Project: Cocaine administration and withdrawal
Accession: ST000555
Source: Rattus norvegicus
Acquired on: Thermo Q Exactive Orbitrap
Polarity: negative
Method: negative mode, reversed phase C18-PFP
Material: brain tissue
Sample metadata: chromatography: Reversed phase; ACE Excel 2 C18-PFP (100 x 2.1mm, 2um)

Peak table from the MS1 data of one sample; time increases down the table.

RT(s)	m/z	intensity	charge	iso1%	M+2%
156	215.2	1.4e4	-	-	-
156	259.0	1.1e4	-	-	-
156	265.1	9.3e3	1	20	-
156	486.2	6.6e3	-	-	-
156	453.4	6.4e3	-	-	-
156	840.0	5.9e3	-	-	-
157	828.9	1.5e4	1	57	-
157	436.2	2.1e4	1	25	-
157	851.2	1.2e4	1	38	-
157	500.4	9.4e3	-	-	-
157	206.6	7.0e3	-	-	-
157	454.2	5.7e3	-	-	-
158	271.2	1.9e4	-	-	-
158	869.9	6.6e3	-	-	-
158	881.2	5.5e3	-	-	-
158	751.0	1.5e4	-	-	-
158	803.8	1.3e4	-	-	-
158	826.1	7.8e3	-	-	-
158	837.1	6.9e3	-	-	-
159	194.1	3.1e4	-	-	-
159	288.2	1.9e4	1	21	-
159	411.1	1.7e4	1	25	24
159	801.1	9.1e3	1	61	-
159	610.4	7.2e3	-	-	-
159	814.1	5.6e3	-	-	-
159	755.2	2.8e4	1	27	-
160	123.0	7.9e3	-	-	-
160	254.0	9.3e3	-	-	-
160	973.1	6.5e3	-	-	-
161	241.1	7.4e3	-	-	-
161	387.2	6.9e3	-	-	-
161	504.0	5.9e3	-	-	-
161	261.2	5.6e3	-	-	-
162	562.2	1.0e4	1	43	-
162	875.3	7.6e3	-	-	-
162	271.1	1.8e4	1	21	15
162	927.4	5.7e3	-	-	-
163	951.0	8.6e3	1	69	-
163	222.6	1.5e4	-	-	-
163	571.3	1.3e4	1	42	-
163	916.6	1.1e4	1	55	-
163	471.3	1.1e4	1	34	19
163	468.2	8.8e3	1	38	21
163	522.1	7.2e3	-	-	-
164	868.4	8.5e3	-	-	-
164	801.9	2.9e4	-	-	-
164	837.2	2.2e4	1	48	-
164	800.3	2.0e4	-	-	-
164	828.8	1.8e4	1	37	21
164	859.1	9.1e3	1	62	-
164	846.9	6.3e3	-	-	-
164	996.8	5.4e3	-	-	-
165	436.1	1.9e4	1	37	-
165	829.1	1.6e4	1	40	23
165	851.1	8.0e3	1	50	-
165	355.1	5.8e3	-	-	-
165	828.2	5.7e3	-	-	-
165	588.0	1.2e4	-	-	-
165	304.1	1.1e4	-	-	-
165	601.8	9.6e3	-	-	-
165	440.1	7.3e3	-	-	-
165	417.3	7.1e3	1	23	-
166	242.2	1.8e4	1	22	-
166	780.7	1.7e4	-	-	-
166	378.1	1.6e4	-	-	-
166	712.3	1.1e4	-	-	-
166	467.2	7.0e3	-	-	-
166	380.2	1.6e4	1	35	-
166	520.2	9.1e3	1	43	-
166	793.3	7.7e3	-	-	-
166	920.8	6.8e3	-	-	-
166	922.1	6.8e3	1	79	-
167	823.2	3.3e4	1	68	-
167	230.2	1.8e4	-	-	-
167	845.3	1.2e4	1	74	-
167	822.5	1.1e4	-	-	-
167	498.0	9.4e3	-	-	-
167	631.3	9.3e3	1	47	-
167	463.1	8.8e3	1	34	-
167	847.2	8.3e3	1	64	-
167	207.0	7.5e3	-	-	-
167	359.1	7.0e3	-	-	-
167	444.1	9.7e3	-	-	-
167	425.3	1.0e4	1	37	-
168	861.1	9.8e3	-	-	-
168	370.2	6.9e3	-	-	-
168	305.1	1.2e4	1	19	-
168	862.2	9.7e3	-	-	-
168	839.1	8.1e3	1	54	-
169	410.3	1.6e4	-	-	-
169	736.2	8.0e3	-	-	-
169	413.4	7.7e3	-	-	-
170	265.2	2.6e4	1	19	-
170	868.8	5.4e3	-	-	-
170	379.2	3.2e4	1	24	-
170	750.1	2.0e4	-	-	-
170	263.2	1.1e4	-	-	-
170	359.1	8.6e3	-	-	-
170	761.4	8.2e3	-	-	-
170	229.1	7.9e3	-	-	-
